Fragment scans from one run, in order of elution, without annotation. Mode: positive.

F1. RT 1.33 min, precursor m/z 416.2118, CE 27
119.0848: 100
120.0881: 58
135.0796: 3

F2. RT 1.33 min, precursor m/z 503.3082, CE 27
89.1068: 100

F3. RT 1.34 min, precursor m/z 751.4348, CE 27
337.2324: 40
437.1902: 100

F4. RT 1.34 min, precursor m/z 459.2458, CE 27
119.0847: 100
135.0795: 22
366.1935: 7
375.1863: 9
399.3230: 18
401.3025: 29
441.3307: 10
447.2418: 9
450.0546: 7

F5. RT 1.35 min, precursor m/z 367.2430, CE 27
125.0952: 1
184.0720: 1
275.1984: 1
293.2090: 2
349.2323: 3
367.2427: 100

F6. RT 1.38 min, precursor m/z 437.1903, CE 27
303.1181: 7
308.1942: 2
374.2410: 1
392.2516: 2
437.1904: 100

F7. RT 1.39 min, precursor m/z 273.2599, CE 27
86.0596: 4
100.0751: 9
101.0784: 4
255.2494: 100
273.2599: 19

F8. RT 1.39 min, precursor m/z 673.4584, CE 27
337.2327: 4
359.2142: 100

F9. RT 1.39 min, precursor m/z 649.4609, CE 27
335.2169: 67
337.2325: 100

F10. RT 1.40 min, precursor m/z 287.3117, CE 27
121.1005: 2
139.1108: 4
185.1163: 3
203.1264: 9
212.2358: 2
213.2393: 6
230.2463: 14
231.2497: 46
287.3118: 100

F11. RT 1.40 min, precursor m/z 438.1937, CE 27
100.0522: 1
108.9938: 1
116.9536: 1
133.0852: 1
235.1173: 1
252.2721: 1
260.0504: 1
266.2454: 1
291.1922: 5
293.7244: 1
303.1178: 3
304.1214: 6
309.1981: 2
319.1734: 2
320.1812: 1
337.1847: 2
375.2472: 5
393.2555: 3
408.1827: 1
419.2264: 1
438.1939: 100

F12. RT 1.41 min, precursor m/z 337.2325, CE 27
337.1849: 1
337.1943: 1
337.2325: 100
337.2808: 1

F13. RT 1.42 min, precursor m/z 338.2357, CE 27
214.1417: 1
222.1833: 1
240.1939: 1
320.2559: 4
338.2358: 100

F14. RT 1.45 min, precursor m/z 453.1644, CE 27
98.0562: 2
184.0731: 2
220.0411: 2
277.2355: 2
281.2647: 3
405.3148: 2
405.3883: 2
425.9704: 2
453.1642: 100

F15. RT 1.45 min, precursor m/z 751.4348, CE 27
337.2325: 28
437.1904: 100

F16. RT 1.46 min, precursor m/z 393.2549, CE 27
207.1116: 9
208.1152: 8
224.1377: 3
225.1412: 4
308.1948: 29
309.1981: 100
375.2445: 69
376.2570: 32
393.2574: 65

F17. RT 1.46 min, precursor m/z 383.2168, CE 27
77.8986: 34
95.8734: 37
127.0266: 33
148.8178: 38
148.8262: 56
148.8398: 66
148.8492: 100
148.8596: 51
168.9625: 54
228.2249: 38
277.7074: 38
289.0398: 35
383.2150: 74

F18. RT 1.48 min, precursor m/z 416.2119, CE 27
119.0848: 100
120.0882: 55
135.0796: 3

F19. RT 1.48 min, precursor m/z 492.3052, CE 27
184.0721: 100

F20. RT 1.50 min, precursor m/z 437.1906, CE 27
259.0920: 1
303.1179: 7
308.1947: 3
374.2412: 3
392.2519: 3
419.3125: 1
437.1903: 100

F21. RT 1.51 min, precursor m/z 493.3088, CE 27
184.0721: 100
185.0755: 25

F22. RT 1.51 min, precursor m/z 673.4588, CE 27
337.2326: 5
359.2144: 100

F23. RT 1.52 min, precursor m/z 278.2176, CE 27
79.0537: 30
81.0695: 83
93.0695: 94
95.0852: 100
107.0851: 60
108.0885: 40
109.1008: 29
121.1006: 88
133.1011: 29
134.1033: 36
135.1165: 68
136.1203: 30
148.1194: 34
149.1314: 30
163.1474: 33
278.2189: 65

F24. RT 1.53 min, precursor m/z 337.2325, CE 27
81.0695: 1
95.0850: 1
337.2324: 100

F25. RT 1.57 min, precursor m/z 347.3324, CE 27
88.0752: 1
284.2927: 4
285.2961: 34
329.3218: 3
347.3324: 100

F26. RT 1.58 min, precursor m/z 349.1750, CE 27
111.8594: 16
127.9869: 21
131.1737: 18
139.0026: 20
211.7775: 22
251.2529: 20
285.2958: 54
286.2998: 22
287.3027: 100
345.9109: 21

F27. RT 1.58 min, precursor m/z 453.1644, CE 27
93.9478: 6
119.0846: 58
120.0880: 32
194.0604: 8
436.4709: 8
453.1635: 100

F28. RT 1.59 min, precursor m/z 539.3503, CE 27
104.1064: 10
105.1097: 3
184.0720: 100
185.0756: 25
521.3388: 5
539.3491: 11

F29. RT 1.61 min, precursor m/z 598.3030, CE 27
81.0695: 4
95.0851: 3
337.2714: 31
338.2747: 100

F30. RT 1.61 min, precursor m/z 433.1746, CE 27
119.0848: 100

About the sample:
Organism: Helicoverpa armigera
MS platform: Thermo Fusion Tribrid Orbitrap
Study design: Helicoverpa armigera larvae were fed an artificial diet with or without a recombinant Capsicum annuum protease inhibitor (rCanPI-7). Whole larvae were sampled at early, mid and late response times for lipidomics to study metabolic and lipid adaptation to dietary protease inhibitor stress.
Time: late response (48 h)
Material: whole larvae
Treatment: artificial diet (control)
Medium: artificial diet
Method: positive mode
Study: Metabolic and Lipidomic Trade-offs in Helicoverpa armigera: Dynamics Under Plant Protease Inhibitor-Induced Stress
